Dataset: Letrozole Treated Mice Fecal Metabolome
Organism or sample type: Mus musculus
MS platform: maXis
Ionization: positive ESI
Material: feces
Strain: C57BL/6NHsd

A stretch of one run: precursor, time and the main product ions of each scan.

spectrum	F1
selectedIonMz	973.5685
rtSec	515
(149.0579, 36)
(318.1673, 32)
(337.1032, 999)
(337.2327, 39)
(337.2695, 224)
(338.1054, 150)
(338.2728, 42)
(414.3024, 34)
(514.8924, 32)
(521.3288, 31)
(538.1841, 34)
(638.3045, 49)
(659.2870, 388)
(660.2878, 88)
(677.3091, 38)
(680.8154, 38)
//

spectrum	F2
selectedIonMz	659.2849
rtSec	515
(117.0865, 68)
(132.0829, 53)
(139.1064, 66)
(141.0867, 51)
(158.1003, 64)
(175.1041, 63)
(175.1478, 87)
(199.1391, 69)
(203.1412, 52)
(209.1468, 74)
(211.1002, 69)
(219.1219, 54)
(224.8768, 59)
(233.1770, 58)
(306.8675, 56)
(309.1585, 52)
(319.2254, 54)
(337.1012, 277)
(337.2760, 99)
(341.1130, 52)
(342.2569, 62)
(347.2431, 116)
(377.1440, 54)
(498.1905, 60)
(506.3274, 61)
(525.3923, 94)
(535.3837, 54)
(582.2320, 77)
(583.2504, 141)
(584.2507, 61)
(639.3127, 120)
(640.3083, 71)
(657.3497, 52)
(657.4529, 68)
(657.4838, 58)
(659.2864, 999)
//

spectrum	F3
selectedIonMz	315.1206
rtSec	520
(81.0636, 44)
(95.0450, 40)
(105.0283, 999)
(106.0332, 129)
(135.1107, 61)
(149.0568, 703)
(149.0890, 35)
(150.0546, 70)
(172.0888, 32)
(189.1043, 34)
(255.1266, 32)
//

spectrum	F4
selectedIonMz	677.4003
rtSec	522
(335.2534, 51)
(337.1011, 165)
(338.1070, 35)
(365.1333, 999)
(366.1358, 216)
//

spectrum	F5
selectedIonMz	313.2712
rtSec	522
(62.0317, 57)
(79.0485, 227)
(81.0669, 374)
(85.0579, 74)
(91.0474, 120)
(93.0647, 59)
(95.0810, 607)
(97.0616, 71)
(97.0960, 88)
(105.0294, 867)
(105.0659, 231)
(107.0806, 284)
(109.0975, 430)
(119.0822, 132)
(121.0990, 122)
(123.1111, 270)
(124.1313, 57)
(133.0781, 78)
(133.0963, 272)
(134.1024, 77)
(135.1223, 81)
(141.1218, 173)
(142.1226, 75)
(147.1103, 110)
(149.0549, 999)
(185.1759, 48)
(187.0842, 87)
(197.1940, 62)
(207.1685, 52)
(213.1063, 79)
(230.1246, 59)
(230.1521, 69)
(254.2571, 86)
//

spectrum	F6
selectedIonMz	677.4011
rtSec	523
(335.2525, 131)
(336.2559, 36)
(337.1022, 139)
(363.2491, 46)
(365.1335, 999)
(366.1360, 231)
//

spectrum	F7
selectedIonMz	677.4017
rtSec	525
(335.2547, 47)
(337.1025, 297)
(338.1044, 51)
(365.1341, 999)
(366.1367, 175)
//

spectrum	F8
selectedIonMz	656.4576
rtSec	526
(89.0555, 66)
(117.0889, 117)
(157.1174, 109)
(161.1071, 66)
(175.1278, 364)
(177.1102, 105)
(179.1144, 60)
(191.0850, 58)
(203.1273, 87)
(207.1000, 71)
(214.1355, 58)
(221.1340, 124)
(226.9508, 107)
(231.1383, 66)
(233.1778, 119)
(241.0179, 57)
(242.0038, 57)
(249.1804, 73)
(250.1965, 60)
(279.2242, 64)
(291.2180, 84)
(300.1971, 65)
(311.1647, 57)
(337.1016, 673)
(338.1043, 832)
(339.1104, 999)
(340.1097, 118)
(341.1147, 70)
(363.2046, 60)
(365.1368, 149)
(384.7800, 58)
(485.3757, 57)
(507.3573, 58)
(508.2988, 69)
(575.3841, 64)
(612.3751, 81)
//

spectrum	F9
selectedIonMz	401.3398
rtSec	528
(81.0482, 32)
(83.0073, 31)
(91.0454, 31)
(109.0621, 104)
(118.0741, 38)
(122.0604, 41)
(123.0552, 45)
(123.0809, 43)
(135.0784, 32)
(137.0565, 999)
(138.0600, 124)
(139.0638, 47)
(147.0715, 31)
(149.0914, 74)
(163.0717, 141)
(164.9143, 33)
(164.9311, 41)
(177.0885, 180)
(178.0916, 46)
(191.0975, 68)
(199.1398, 71)
(203.0633, 32)
(265.1424, 33)
(399.3092, 97)
//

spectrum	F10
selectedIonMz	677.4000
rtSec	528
(337.1022, 382)
(338.1052, 45)
(365.1337, 999)
(366.1362, 165)
//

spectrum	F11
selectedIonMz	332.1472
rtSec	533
(105.0295, 623)
(106.0344, 110)
(149.0560, 999)
(150.0609, 125)
(151.0618, 36)
//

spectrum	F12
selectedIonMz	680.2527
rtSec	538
(337.1023, 541)
(338.1062, 113)
(365.1346, 999)
(366.1390, 256)
//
